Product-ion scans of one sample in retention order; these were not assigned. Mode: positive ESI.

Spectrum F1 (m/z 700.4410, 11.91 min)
109.1012/22 147.1169/16 165.1288/20 229.1441/22 269.1702/16 333.2051/25 442.3751/20 463.2585/29 503.2945/25 504.3082/22 543.3283/25 573.3422/30 574.3344/23 613.3619/17 614.3702/30 630.4764/24 653.4012/27 700.4488/100

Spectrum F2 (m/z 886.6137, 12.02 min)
105.0332/9 121.0993/9 123.0810/10 201.1281/5 211.1113/7 211.1490/4 213.1268/9 225.1271/15 239.1404/7 253.1930/21 281.1890/100 282.1950/10 299.1982/4 375.2339/4 403.2314/11 463.2438/21 464.2491/4 603.3286/13

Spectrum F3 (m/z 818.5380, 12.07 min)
147.0453/100 148.0454/13 165.1308/9 261.2199/17 277.2158/9 313.2656/10 325.2365/42 335.2597/29 351.2452/11 479.3395/28 480.3372/12 519.3670/48 585.4515/45 586.4579/11 603.4691/9 683.3976/9 683.4209/11 749.4948/11

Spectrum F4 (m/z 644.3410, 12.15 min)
105.0333/15 119.0834/7 121.1028/8 145.1042/7 147.0456/11 165.0533/9 195.1150/6 197.1329/6 209.1270/8 223.1435/5 265.1953/84 266.1974/7 266.2185/6 283.2029/37 325.2157/100 326.2173/6 343.2218/6 387.2241/6

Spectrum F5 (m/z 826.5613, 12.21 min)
229.1394/8 257.1873/6 269.1750/18 275.1973/15 309.2030/8 335.2557/7 337.2729/100 338.2742/10 349.2362/30 350.2412/5 367.2460/6 517.3853/8 531.4007/35 532.4033/7 571.4335/22 611.4655/24 612.4722/10 629.4773/18

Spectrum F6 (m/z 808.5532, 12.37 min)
133.1006/5 135.1160/5 147.1176/7 159.1154/6 241.1935/5 257.1907/5 259.2061/25 261.2212/12 331.2236/5 333.2419/47 334.2442/6 335.2582/54 336.2609/9 337.2729/6 351.2523/5 593.4548/12 611.4648/100 612.4671/23

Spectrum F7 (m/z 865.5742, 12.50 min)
81.0351/100 107.0843/50 109.1034/90 121.0739/54 133.1010/66 147.1150/48 165.0868/44 170.1153/46 191.1812/66 259.1646/45 260.2122/46 342.2920/50 349.2189/52 408.2758/51 441.3804/46 461.4016/44 487.3421/46 529.3878/93

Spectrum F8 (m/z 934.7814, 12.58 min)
109.1009/5 149.1339/3 161.1321/4 163.1500/4 175.1496/4 191.1780/4 203.1770/3 207.1749/5 217.1945/7 351.3040/5 407.3661/9 425.3770/42 426.3824/10 441.3716/100 441.4268/5 442.3754/27

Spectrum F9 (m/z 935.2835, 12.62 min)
109.1008/4 163.1478/4 191.1802/4 207.1743/5 217.1953/7 247.2053/4 351.3042/3 407.3653/10 408.3690/3 425.3771/39 426.3816/14 441.3725/100 442.3769/33 443.3773/4

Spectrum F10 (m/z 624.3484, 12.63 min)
81.0719/12 133.0665/50 175.1089/44 183.1167/11 211.1103/11 225.1237/13 237.1272/9 239.1057/13 239.1804/12 249.1649/23 253.1242/25 267.1788/57 277.1592/45 295.1698/100 313.1776/55 327.1880/9 337.1822/14 355.1878/23

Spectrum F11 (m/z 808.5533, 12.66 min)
121.1009/4 147.1174/7 159.1189/4 161.1325/5 173.1326/4 241.1952/8 259.2051/30 261.2198/9 331.2258/3 333.2420/44 334.2431/5 335.2568/50 336.2620/7 337.2715/5 593.4574/11 611.4651/100 612.4686/26 755.5084/3

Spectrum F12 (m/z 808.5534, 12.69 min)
147.1175/7 161.1318/6 241.1960/5 259.2055/28 261.2215/7 275.2031/4 333.2416/34 334.2447/3 335.2567/36 336.2647/11 337.2730/5 349.2347/3 350.2382/5 593.4577/6 609.4492/5 610.4528/12 611.4652/100 612.4702/21

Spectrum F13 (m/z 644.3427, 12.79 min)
105.0311/21 121.0994/10 133.1000/8 147.0435/7 197.1309/10 209.1311/18 265.1944/75 283.1204/12 283.2030/35 285.2378/16 311.2912/8 313.1793/46 315.1909/11 325.2153/100 326.2187/11 489.2288/21 627.3619/63 628.3627/15

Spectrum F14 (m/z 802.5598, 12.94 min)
109.0994/12 147.0465/9 227.1277/35 229.1437/55 257.1873/12 275.2004/35 313.2726/100 314.2806/12 325.2394/8 349.2334/49 367.2399/14 467.3731/49 468.3810/8 507.4026/21 587.4691/41 588.4731/12 603.4601/9 605.4724/17

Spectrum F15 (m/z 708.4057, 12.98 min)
105.0337/10 151.1121/4 157.1033/3 185.0956/4 197.1326/13 211.1473/12 223.1483/4 225.1267/7 239.1801/17 253.1958/22 254.1975/4 263.1797/7 281.1889/100 282.1927/11 299.2003/43 341.2096/3 463.2467/3

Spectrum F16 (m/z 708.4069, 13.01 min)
105.0332/8 185.0954/4 197.1327/14 211.1470/9 223.1505/4 225.1273/9 239.1783/12 253.1943/26 263.1780/7 271.2048/4 281.1898/100 282.1927/13 299.2001/41 300.2045/6 331.2278/4 341.2092/5 403.2246/4 463.2431/4

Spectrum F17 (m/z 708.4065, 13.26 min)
105.0328/10 151.1116/13 185.0967/8 197.1326/21 211.1480/20 223.1493/3 225.1273/13 239.1790/15 253.1940/48 254.1970/4 263.1787/8 281.1898/100 282.1901/11 299.1991/41 300.2011/4 331.2258/4 341.2092/5 403.2270/5

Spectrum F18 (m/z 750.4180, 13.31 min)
105.0318/10 107.0483/18 145.1010/7 149.0958/80 171.1152/5 209.1325/10 223.1466/9 265.1948/90 266.1999/14 283.2041/38 325.2145/100 326.2155/14 385.2401/10 387.2332/13 447.2469/6 465.2640/5 491.3096/6 673.3640/6

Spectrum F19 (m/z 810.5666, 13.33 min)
137.1317/3 147.1174/4 149.1335/4 161.1313/4 175.1470/6 245.2211/4 259.2060/10 261.2231/13 333.2415/33 334.2476/4 335.2572/41 336.2609/4 337.2731/41 338.2795/6 595.4684/14 596.4763/4 613.4810/100 614.4837/27

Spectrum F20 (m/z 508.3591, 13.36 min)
109.1015/6 135.0800/37 135.1178/7 151.0731/8 152.0830/69 153.0899/100 163.0759/29 191.1763/6 209.1910/19 211.2035/10 217.1241/26 227.1030/15 229.1222/27 245.1156/27 361.2701/32 362.2782/8 373.2704/13 508.3613/97

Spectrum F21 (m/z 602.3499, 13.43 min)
109.0995/3 145.1027/3 161.0958/100 162.0981/19 163.1117/3 181.1214/7 283.2024/4 295.1672/17 296.1727/7 404.3061/3

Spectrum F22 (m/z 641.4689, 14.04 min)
121.0999/5 149.1318/4 207.1369/5 234.1474/16 241.1439/24 262.1443/10 280.1543/100 281.1557/9 298.1629/6 313.2763/18 314.2742/5 340.1750/9 349.2400/6 392.2771/5 452.2997/10 455.3529/9 479.3722/11 587.4807/4

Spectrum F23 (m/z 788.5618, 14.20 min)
147.0440/75 165.0538/11 245.2236/11 260.2086/8 263.2347/34 309.2379/9 314.2740/11 327.2516/88 328.2557/9 337.2731/100 338.3378/8 355.2827/10 473.2911/8 589.4814/71 590.4838/30 591.4893/15 735.5120/9 753.5217/25

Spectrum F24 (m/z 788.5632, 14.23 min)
147.0441/67 245.2249/16 253.2128/9 263.2339/41 309.2415/11 327.2516/100 328.2551/12 337.2726/99 338.2713/10 338.3397/11 355.2835/17 491.3017/12 589.4781/93 590.4871/33 607.4887/12 735.5176/12 753.5215/34 754.5182/11

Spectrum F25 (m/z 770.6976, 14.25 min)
338.3392/5 369.3501/3 379.3340/31 380.3374/4 397.3447/100 398.3487/18 415.3542/24 416.3589/5 433.3644/14

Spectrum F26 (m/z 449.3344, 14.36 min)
85.0645/37 135.0798/24 151.0724/37 153.0928/66 166.0856/24 167.0701/17 181.1558/17 231.1393/88 232.1360/20 333.2406/74 334.2466/32 379.3323/21 397.3376/34 398.3544/29 413.3051/22 431.3448/18 432.3815/100 433.3665/34

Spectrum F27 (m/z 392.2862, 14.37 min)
149.0246/100 150.0269/13 167.0340/21 168.0371/4

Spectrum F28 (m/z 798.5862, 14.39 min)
113.1327/17 149.0239/83 150.0265/4 167.0341/28 261.1481/11 279.1581/25 391.2852/100 392.2865/15

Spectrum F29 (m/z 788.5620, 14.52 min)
147.0427/97 245.2260/13 263.2376/47 309.2388/8 327.2520/100 328.2576/12 337.2704/92 338.2743/9 355.2856/11 473.2874/6 589.4794/90 590.4806/18 607.4889/18 735.5206/11 736.5120/8 753.5244/34 754.5217/7 771.5333/6

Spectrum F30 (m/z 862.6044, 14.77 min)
93.0706/61 95.0813/50 105.0687/58 109.1006/53 133.0995/73 145.1011/70 147.0439/59 147.1196/68 149.1313/100 151.0746/69 159.1172/85 161.1330/68 241.1445/57 259.2028/58 275.2018/52 435.2702/51 777.5613/96 862.5952/94

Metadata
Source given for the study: eudicotyledons
Mass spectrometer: Maxis II q-TOF
Study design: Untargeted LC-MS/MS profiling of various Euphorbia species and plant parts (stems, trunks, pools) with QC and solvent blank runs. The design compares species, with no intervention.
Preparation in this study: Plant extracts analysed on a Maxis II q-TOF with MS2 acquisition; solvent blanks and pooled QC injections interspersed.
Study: Various plant parts
